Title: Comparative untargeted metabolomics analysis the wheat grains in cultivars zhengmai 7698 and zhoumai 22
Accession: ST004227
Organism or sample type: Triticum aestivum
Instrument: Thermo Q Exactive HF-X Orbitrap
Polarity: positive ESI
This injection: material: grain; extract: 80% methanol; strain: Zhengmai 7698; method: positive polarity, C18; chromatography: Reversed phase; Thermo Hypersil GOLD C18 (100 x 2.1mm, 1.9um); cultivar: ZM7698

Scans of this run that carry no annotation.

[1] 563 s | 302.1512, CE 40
strong (>30%): 302.2450
weak (<5%): 300.9632 302.1627 302.3080

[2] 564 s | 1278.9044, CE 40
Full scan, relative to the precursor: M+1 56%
strong (>30%): 184.0733
medium (5-30%): 125.0000 185.0770 496.3396 782.5684 783.5724 1278.9064
weak (<5%): 98.9846 497.3426

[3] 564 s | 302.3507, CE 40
strong (>30%): 302.2449
weak (<5%): 302.1633 302.3270

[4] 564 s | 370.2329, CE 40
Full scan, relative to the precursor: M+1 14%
strong (>30%): 90.9771 302.2455
medium (5-30%): 303.2487

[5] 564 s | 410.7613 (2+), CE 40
strong (>30%): 83.0861 86.0969 319.1944 337.2049 502.3291
medium (5-30%): 69.0706 81.0705 97.0652 109.0651 125.0000 163.0156 320.1981 338.2085 503.3324

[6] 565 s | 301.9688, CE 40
strong (>30%): 302.2452
weak (<5%): 300.9545 300.9954 302.3276

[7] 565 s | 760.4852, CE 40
strong (>30%): 184.0732
medium (5-30%): 86.0969 124.9999

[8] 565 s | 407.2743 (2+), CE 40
strong (>30%): 86.0969 125.0000 129.5244 157.5374 184.0735 240.0995 267.6469 313.2049 407.2755
medium (5-30%): 138.5297 148.5320 268.1486 331.2153 574.4503

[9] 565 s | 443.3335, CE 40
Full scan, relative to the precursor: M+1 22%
strong (>30%): 443.3360
weak (<5%): 95.0858 97.0653 109.0650 163.0155 261.1320 300.9814 303.2344

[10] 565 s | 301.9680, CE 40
strong (>30%): 216.0317

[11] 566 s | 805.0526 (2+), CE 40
strong (>30%): 146.9818 621.4853 745.4773 746.4806
medium (5-30%): 599.5050 622.4896
weak (<5%): 300.9448

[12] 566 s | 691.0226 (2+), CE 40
strong (>30%): 319.1939 337.2044 502.3287 503.3323
medium (5-30%): 124.9996 163.0157 220.2722 320.1978 338.2080 339.2212 410.7617 411.2619 411.7674 504.3410

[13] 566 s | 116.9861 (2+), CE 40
strong (>30%): 84.9601
medium (5-30%): 56.9655 102.9706

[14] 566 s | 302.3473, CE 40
strong (>30%): 213.3980 213.4240

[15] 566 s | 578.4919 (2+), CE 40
strong (>30%): 159.6088 168.6142 299.2368
medium (5-30%): 175.6223 299.7385 438.8646 439.3662
weak (<5%): 160.1106 169.1159

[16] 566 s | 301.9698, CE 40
strong (>30%): 213.7787 213.8049

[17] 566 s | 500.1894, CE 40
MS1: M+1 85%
strong (>30%): 90.9771 213.8477 220.9347 302.2455
medium (5-30%): 164.9306 184.0730 195.0035 198.9745 213.8739 226.9513 227.9553 300.9671 439.2133 457.2326

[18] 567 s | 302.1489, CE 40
strong (>30%): 213.4053

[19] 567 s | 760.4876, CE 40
strong (>30%): 184.0731
medium (5-30%): 86.0969 124.9998

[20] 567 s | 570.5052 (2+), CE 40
strong (>30%): 213.7947 291.2483 291.7493 300.2536 320.2436 430.8761 431.3776
medium (5-30%): 160.6255 169.6308 300.7543 309.2592 439.8803 502.1986 570.5038

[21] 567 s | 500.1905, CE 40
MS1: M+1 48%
strong (>30%): 90.9771 220.9345 302.2456
medium (5-30%): 86.0968 164.9301 184.0733 186.0791 195.0029 198.9745 226.9514 227.9551 300.9611 439.2168 457.2314

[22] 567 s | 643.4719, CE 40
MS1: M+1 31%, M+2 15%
strong (>30%): 318.2105 336.2210 364.2159
medium (5-30%): 84.9604 214.2464 214.2728 334.2049
weak (<5%): 316.1944 365.2206

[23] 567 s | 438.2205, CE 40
strong (>30%): 299.2368
weak (<5%): 55.0550

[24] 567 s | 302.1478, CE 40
strong (>30%): 217.5629

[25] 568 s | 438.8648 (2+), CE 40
strong (>30%): 159.6089 168.6142 299.2369 299.7386
medium (5-30%): 160.1106 169.1159 175.6223 319.1943 337.2050 393.2310
weak (<5%): 177.6195

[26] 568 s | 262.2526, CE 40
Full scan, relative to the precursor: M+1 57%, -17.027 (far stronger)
strong (>30%): 67.0547 81.0702 95.0857 109.1012
medium (5-30%): 69.0705 79.0547 93.0702 107.0857 121.1012 123.1167 133.1011 137.1323 147.1166 245.2261

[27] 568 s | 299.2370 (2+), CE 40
strong (>30%): 159.6089 168.6142 299.2366
medium (5-30%): 55.0550 160.1107 169.1158 175.6221
weak (<5%): 56.9655 69.0706 177.6192 180.1221 240.1271

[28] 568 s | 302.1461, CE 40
strong (>30%): 213.6754
medium (5-30%): 213.6492

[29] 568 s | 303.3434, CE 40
strong (>30%): 300.9578

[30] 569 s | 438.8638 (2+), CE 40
strong (>30%): 168.6142 299.2370 319.1943 337.2048 393.2310
medium (5-30%): 159.6089 169.1158 175.6221 299.7388 351.2205
weak (<5%): 160.1106

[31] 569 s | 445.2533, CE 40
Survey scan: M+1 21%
strong (>30%): 377.2663
medium (5-30%): 73.0474 90.9771 91.0579 149.0452 167.0556 214.2019 359.0289 378.2701
weak (<5%): 225.0431

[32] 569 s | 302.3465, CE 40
strong (>30%): 213.8451 213.8710

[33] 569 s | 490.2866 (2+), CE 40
strong (>30%): 319.1945 350.1668 490.2865
medium (5-30%): 81.0705 85.0289 97.0289 98.9758 110.9756 158.9965 170.9964 213.8795 337.2050 337.2722 350.6683

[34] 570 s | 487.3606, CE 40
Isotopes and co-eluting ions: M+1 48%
strong (>30%): 487.3604
medium (5-30%): 473.1965
weak (<5%): 90.9771 136.9310 154.9415 172.9516 210.9687 214.2104 214.2360 228.9784 288.9220 300.9614 350.8916 455.1862

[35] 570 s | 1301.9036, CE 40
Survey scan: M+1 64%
strong (>30%): 184.0735 782.5689
medium (5-30%): 104.1074 125.0000 300.9440 520.3406 1301.8894

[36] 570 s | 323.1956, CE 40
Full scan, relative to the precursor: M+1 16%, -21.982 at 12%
strong (>30%): 323.1954
weak (<5%): 215.7648 215.7905 300.9528

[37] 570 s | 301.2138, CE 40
strong (>30%): 113.0085 131.0193 216.0396

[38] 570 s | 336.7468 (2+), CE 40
strong (>30%): 55.0550 67.0549 69.0705 81.0704 83.0861 95.0859 109.1014 197.1194
medium (5-30%): 57.0342 93.0703 123.1170 131.0016 263.2371 336.7473

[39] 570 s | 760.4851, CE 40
strong (>30%): 184.0730
medium (5-30%): 86.0968 124.9998

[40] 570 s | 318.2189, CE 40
strong (>30%): 56.9655
medium (5-30%): 71.9525 96.9839 97.9678 109.9914 110.9756 128.0020 128.9860 137.0268 213.8849 238.1120 239.0952 300.9642 316.1953

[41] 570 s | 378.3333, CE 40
strong (>30%): 214.8964

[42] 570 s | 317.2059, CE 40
strong (>30%): 56.9655 317.2076
medium (5-30%): 62.9824 71.9525 97.9678 110.9755 128.9859 215.2446
weak (<5%): 105.0016 119.0169 143.0018 171.0329 227.0946 279.1260

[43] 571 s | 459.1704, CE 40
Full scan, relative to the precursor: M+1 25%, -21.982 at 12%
strong (>30%): 323.1956
medium (5-30%): 90.9771 146.9817 313.2735 324.1990 391.1827

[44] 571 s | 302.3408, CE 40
strong (>30%): 216.9909
medium (5-30%): 259.9083

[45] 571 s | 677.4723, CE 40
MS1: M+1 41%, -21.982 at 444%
strong (>30%): 323.1954 677.4703
medium (5-30%): 184.0745 300.9409 300.9817 324.1990
weak (<5%): 53.9296 109.1012 141.9061 561.7377

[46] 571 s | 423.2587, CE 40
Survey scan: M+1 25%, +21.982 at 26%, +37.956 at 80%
strong (>30%): 133.0346 161.0295 321.2276
medium (5-30%): 103.0243 131.0191 162.0307 300.9760 303.2166 322.2291 335.2424 339.2377 377.2537 423.2585
weak (<5%): 151.0450

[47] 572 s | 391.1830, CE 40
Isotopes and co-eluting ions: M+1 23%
strong (>30%): 323.1956
medium (5-30%): 324.1989

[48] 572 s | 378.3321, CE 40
strong (>30%): 214.7150 378.3276
medium (5-30%): 300.9585

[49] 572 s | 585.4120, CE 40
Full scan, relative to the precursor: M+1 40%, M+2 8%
strong (>30%): 585.4119
weak (<5%): 65.0430 65.0475 146.9816 214.2378 214.2630 300.9443 300.9837 518.3223

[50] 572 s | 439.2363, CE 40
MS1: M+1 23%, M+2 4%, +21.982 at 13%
strong (>30%): 319.1940 337.2045
medium (5-30%): 56.9647 320.1974 338.2083 351.2199 393.2307

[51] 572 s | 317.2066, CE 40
strong (>30%): 56.9655 110.9755 317.2058
medium (5-30%): 62.9825 71.9525 97.9678 119.0168 128.9859 137.0267 143.0014 146.9963 171.0330 227.0950 279.1263

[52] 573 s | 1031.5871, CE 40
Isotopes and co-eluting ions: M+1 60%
strong (>30%): 300.9582 963.6011
medium (5-30%): 79.0269 117.8714 382.7377 710.1065

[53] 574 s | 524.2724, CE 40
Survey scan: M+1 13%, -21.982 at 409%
strong (>30%): 124.9377 167.9798 463.2195 524.2722
medium (5-30%): 62.9825 86.0970 125.0001 184.0736 185.0768 186.0783 464.2234
weak (<5%): 185.9903

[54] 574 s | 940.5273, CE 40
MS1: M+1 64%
strong (>30%): 146.9819 300.9560 804.5510
medium (5-30%): 86.0970 86.9864 91.0358 94.0441 301.9284 328.1755 401.9917 419.8309 710.4431 745.4733 785.6401

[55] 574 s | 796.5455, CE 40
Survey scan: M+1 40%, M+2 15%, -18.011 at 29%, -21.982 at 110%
strong (>30%): 86.0969 146.9817 184.0735 613.4799 737.4726 796.5541
medium (5-30%): 67.0549 69.0706 71.0735 81.0705 95.0860 125.0001 300.9442 614.4852

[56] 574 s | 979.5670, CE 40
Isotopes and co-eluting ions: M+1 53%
strong (>30%): 979.5704
medium (5-30%): 300.9583 319.1936 337.2029 717.3334
weak (<5%): 108.8439 136.9734 151.1605 158.9968 200.8700 302.9683 433.8150 699.3270 717.1909

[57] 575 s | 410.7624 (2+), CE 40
strong (>30%): 86.0969 319.1942 337.2047 502.3288
medium (5-30%): 81.0704 83.0861 125.0000 163.0154 320.1977 338.2086 339.2201 351.2200 503.3319 504.3428

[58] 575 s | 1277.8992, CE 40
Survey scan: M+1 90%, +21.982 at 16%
strong (>30%): 184.0734
medium (5-30%): 104.1074 125.0000 496.3396 782.5687 1277.9036
weak (<5%): 98.9846

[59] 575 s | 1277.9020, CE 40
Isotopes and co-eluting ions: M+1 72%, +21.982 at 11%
strong (>30%): 184.0733
medium (5-30%): 104.1073 124.9999 496.3395 782.5687 1277.9028
weak (<5%): 98.9846

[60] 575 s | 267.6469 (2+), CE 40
strong (>30%): 55.0550 57.0706 69.0705 71.0861 83.0860 95.0859 97.1016 129.5244 148.5320 157.5375 184.0733 233.2263 251.2370 267.6469

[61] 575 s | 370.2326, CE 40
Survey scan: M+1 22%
strong (>30%): 73.0475 90.9772 91.0578 285.0096 302.2451 355.0709
medium (5-30%): 107.0522 214.9787 215.0143 268.9786 300.9651
weak (<5%): 149.0450 299.0644 342.2568

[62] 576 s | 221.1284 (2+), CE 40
strong (>30%): 90.9771 221.1286
medium (5-30%): 58.0659
weak (<5%): 81.0705 95.0860 96.0812 138.0913 213.9410

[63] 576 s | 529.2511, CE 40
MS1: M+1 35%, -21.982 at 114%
strong (>30%): 198.9743 529.2510
medium (5-30%): 104.1074 124.9376 214.0328 216.9846 437.2035

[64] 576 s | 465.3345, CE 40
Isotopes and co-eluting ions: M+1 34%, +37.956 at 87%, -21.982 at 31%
strong (>30%): 465.3366
medium (5-30%): 214.0235 433.3457
weak (<5%): 64.9781 86.0971 119.9730 150.9715 213.9832 214.0634 214.0918 300.9480 300.9841 374.7201 447.3383

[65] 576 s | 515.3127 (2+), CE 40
strong (>30%): 104.1072 515.3134
medium (5-30%): 86.0969 180.9573 184.0738 198.9678 213.6002 478.3286 485.7762 926.5163
weak (<5%): 125.0001 162.9469

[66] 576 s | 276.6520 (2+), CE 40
strong (>30%): 104.1070 150.0499 213.7404 213.7669
medium (5-30%): 57.0706 62.4321 81.0702 129.5242 149.5494 150.5475 157.5376 235.1688 267.6470 300.9464

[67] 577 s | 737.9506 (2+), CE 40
strong (>30%): 120.9663 164.0083 597.4849 695.4613
medium (5-30%): 104.1073 109.1016 184.0735 213.3922 319.1944 437.2030 496.3386 575.5037 613.4800 737.9526

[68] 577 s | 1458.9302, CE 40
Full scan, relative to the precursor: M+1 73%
strong (>30%): 104.1072 459.2477 518.3210
medium (5-30%): 146.9815 313.2731 519.3254

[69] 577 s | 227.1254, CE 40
strong (>30%): 90.9770
medium (5-30%): 158.9641

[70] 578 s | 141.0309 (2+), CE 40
strong (>30%): 127.0155 215.0882 215.1148
medium (5-30%): 51.2628 62.3960 71.1280 138.8306 141.0314 172.7866

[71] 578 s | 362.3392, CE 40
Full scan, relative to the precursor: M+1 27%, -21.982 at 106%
strong (>30%): 90.9771 158.9640 226.9515 362.3397
medium (5-30%): 300.9446
weak (<5%): 300.9884

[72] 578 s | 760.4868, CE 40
strong (>30%): 184.0732
medium (5-30%): 86.0969 124.9999

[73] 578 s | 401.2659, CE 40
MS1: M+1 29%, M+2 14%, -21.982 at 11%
strong (>30%): 401.2650
medium (5-30%): 213.4889
weak (<5%): 300.9539

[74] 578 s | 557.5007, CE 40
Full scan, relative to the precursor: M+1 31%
strong (>30%): 302.2454
medium (5-30%): 104.1073 278.2451 300.9702

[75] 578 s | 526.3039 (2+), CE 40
strong (>30%): 104.1073
medium (5-30%): 86.0970 180.9575 198.9682 203.0081 262.0821 577.1639 845.4018 846.4045
weak (<5%): 948.4996

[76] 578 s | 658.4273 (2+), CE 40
strong (>30%): 104.1073 502.3287
medium (5-30%): 95.0859 125.0000 136.9311 162.9466 163.0155 180.9577 198.9678 503.3315 518.3079 518.8066 814.5294 1212.7408

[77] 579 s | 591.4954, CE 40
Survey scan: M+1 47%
strong (>30%): 591.4965
weak (<5%): 67.0546 69.0703 86.0968 104.1073 176.9249 210.9466 232.9480 278.9544 300.9542 353.0330

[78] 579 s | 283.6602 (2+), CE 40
strong (>30%): 129.5244 148.5321 157.5374 267.6468
medium (5-30%): 86.0969 104.1073 112.9912 131.0016 138.5295 184.0734 258.6418 268.1486 276.6522 283.6599

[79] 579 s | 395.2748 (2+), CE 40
strong (>30%): 129.5243 148.5320 157.5374 184.0733 267.6468
medium (5-30%): 86.0969 104.1073 112.9911 138.5295 258.6415 268.1483 276.6520 312.2208 395.2744

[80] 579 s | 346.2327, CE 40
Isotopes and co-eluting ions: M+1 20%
strong (>30%): 90.9769
medium (5-30%): 278.2453

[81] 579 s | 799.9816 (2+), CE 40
strong (>30%): 184.0733
medium (5-30%): 124.9994 146.9816 185.0768 221.6298 221.6511 243.0836 300.9562 477.2012 519.2928 521.3065 740.4755 1453.3533 1477.3827

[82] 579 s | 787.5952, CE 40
strong (>30%): 184.0734
medium (5-30%): 86.0969 87.1002 124.9999 185.0770 186.0779 787.5949
weak (<5%): 60.0815 300.9595

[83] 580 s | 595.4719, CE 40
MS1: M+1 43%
strong (>30%): 84.9602 312.2209 340.2157
medium (5-30%): 294.2105 310.2054 330.2315 358.2261

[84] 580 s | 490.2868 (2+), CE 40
strong (>30%): 319.1943 350.1667 490.2864
medium (5-30%): 81.0705 85.0290 97.0288 98.9757 110.9756 158.9966 170.9965 213.6647 320.1979 337.2050 350.6683

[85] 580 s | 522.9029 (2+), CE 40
strong (>30%): 184.0732
medium (5-30%): 86.0969 104.1073 124.9999 157.5374 185.0770 267.6470 395.2749
weak (<5%): 148.5321 403.8814

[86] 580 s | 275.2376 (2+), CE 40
strong (>30%): 165.6195 174.6249 275.2369
medium (5-30%): 56.9656 147.6091 156.6142 166.1214 172.6272 284.2419 291.2502 295.7505 312.2208
weak (<5%): 215.1846 284.7443

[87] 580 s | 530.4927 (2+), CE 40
strong (>30%): 156.6142 165.6195 275.2369 402.8649 403.3665
medium (5-30%): 147.6089 174.6248 275.7386 284.2422 291.2502 312.2212

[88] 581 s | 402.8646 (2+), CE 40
strong (>30%): 156.6142 165.6195 275.2368 275.7385 402.8648
medium (5-30%): 147.6089 157.1160 166.1214 174.6248 214.9193 284.2420 291.2498 312.2208 387.2854

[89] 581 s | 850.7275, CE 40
strong (>30%): 84.9605 216.7950 312.2210 340.2165
medium (5-30%): 86.0968 146.9817 184.0745 294.2119 300.9806 330.2338 340.1734 358.2267 595.4727 782.5561

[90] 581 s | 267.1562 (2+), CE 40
strong (>30%): 104.1074 129.5244 148.5321 157.5374 184.0735 267.1559
medium (5-30%): 86.0970 112.9913 131.0017 138.5297 164.5452 215.3250 258.6418 276.6517

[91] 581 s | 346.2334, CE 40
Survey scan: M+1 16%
strong (>30%): 90.9771
medium (5-30%): 278.2457
